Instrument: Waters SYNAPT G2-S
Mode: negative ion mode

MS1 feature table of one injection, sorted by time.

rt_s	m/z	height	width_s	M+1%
153	627.145	3.5e2	13	-
153	330.099	3.1e2	6	-
154	347.135	2.8e3	7	-
154	241.108	1.8e3	5	-
154	417.177	1.4e3	10	28
154	421.126	6.5e2	4	-
154	229.017	4.7e2	23	-
154	459.186	4.6e2	15	-
154	263.021	2.3e2	10	-
156	292.122	1.3e3	7	-
156	343.139	1.2e3	10	-
156	419.193	9.8e2	6	-
156	407.983	7.9e2	7	-
156	134.037	7.8e2	12	-
156	178.027	6.8e2	20	-
156	244.992	6.4e2	20	-
156	445.173	3.9e2	7	-
156	440.993	3.9e2	7	-
156	535.110	3.7e2	8	-
156	375.129	3.1e2	10	-
157	130.998	2.5e3	6	-
157	317.124	2.5e3	8	-
157	349.149	2.4e3	5	-
157	289.038	1.6e3	19	11
157	590.284	1.2e3	20	-
157	337.151	7.2e2	7	-
157	669.200	5.4e2	7	-
157	269.139	4.4e2	7	-
157	507.998	3.9e2	11	-
157	331.139	3.8e2	10	-
158	461.109	2.5e3	6	31
158	625.142	1.6e3	27	-
158	103.003	1.5e3	7	-
158	427.070	1.0e3	9	-
158	183.102	8.3e2	3	-
158	209.081	5.0e2	4	-
158	180.038	4.5e2	23	-
158	395.095	4.5e2	6	-
158	333.120	3.8e2	18	-
158	681.130	3.4e2	12	-
159	107.050	3.0e3	4	-
159	253.051	2.1e3	3	-
159	498.201	1.7e3	4	-
159	309.101	1.4e3	3	-
159	199.097	1.1e3	4	-
159	593.070	4.1e2	19	-
159	389.181	3.2e2	9	-
159	199.007	3.0e2	11	-
159	351.019	2.8e2	11	-
160	419.134	2.7e3	3	21
160	378.159	1.5e3	6	-
160	431.192	1.2e3	5	27
160	525.162	1.2e3	4	-
160	264.090	1.1e3	8	-
160	141.055	1.0e3	4	-
160	245.139	9.2e2	9	-
160	225.077	8.2e2	4	-
160	651.124	4.7e2	13	-
160	479.155	4.5e2	7	-
160	149.060	4.0e2	18	-
160	289.087	3.8e2	11	-
160	204.069	3.4e2	6	-
160	230.012	2.9e2	11	-
160	254.102	2.8e2	10	-
160	383.134	2.7e2	4	-
160	341.088	2.6e2	8	-
160	218.111	2.3e2	4	-
161	228.125	2.9e3	5	-
161	215.092	2.8e3	4	-
161	333.155	2.1e3	4	-
161	171.102	1.9e3	4	-
161	244.000	1.1e3	19	-
161	338.042	9.7e2	29	-
161	355.104	9.6e2	4	-
161	181.087	6.8e2	4	-
161	358.128	5.7e2	4	-
161	239.071	5.7e2	13	-
161	591.285	5.6e2	14	-
161	143.071	4.9e2	4	-
161	435.127	3.5e2	6	-
161	153.091	3.3e2	9	-
161	116.050	2.8e2	4	-
162	609.183	1.5e3	3	-
162	379.197	1.2e3	9	-
162	273.170	1.0e3	6	-
162	145.065	9.9e2	4	-
162	187.097	8.6e2	8	-
162	257.048	5.2e2	9	-
162	399.037	4.4e2	22	-
162	331.176	4.2e2	3	-
162	267.099	3.3e2	11	-
163	404.194	1.8e3	4	-
163	477.177	1.7e3	4	-
163	231.124	9.5e2	6	-
163	305.125	7.4e2	6	-
163	358.096	6.8e2	4	-
163	339.038	5.5e2	7	-
163	363.161	4.6e2	7	-
163	407.192	3.7e2	8	-
163	329.126	3.7e2	5	-
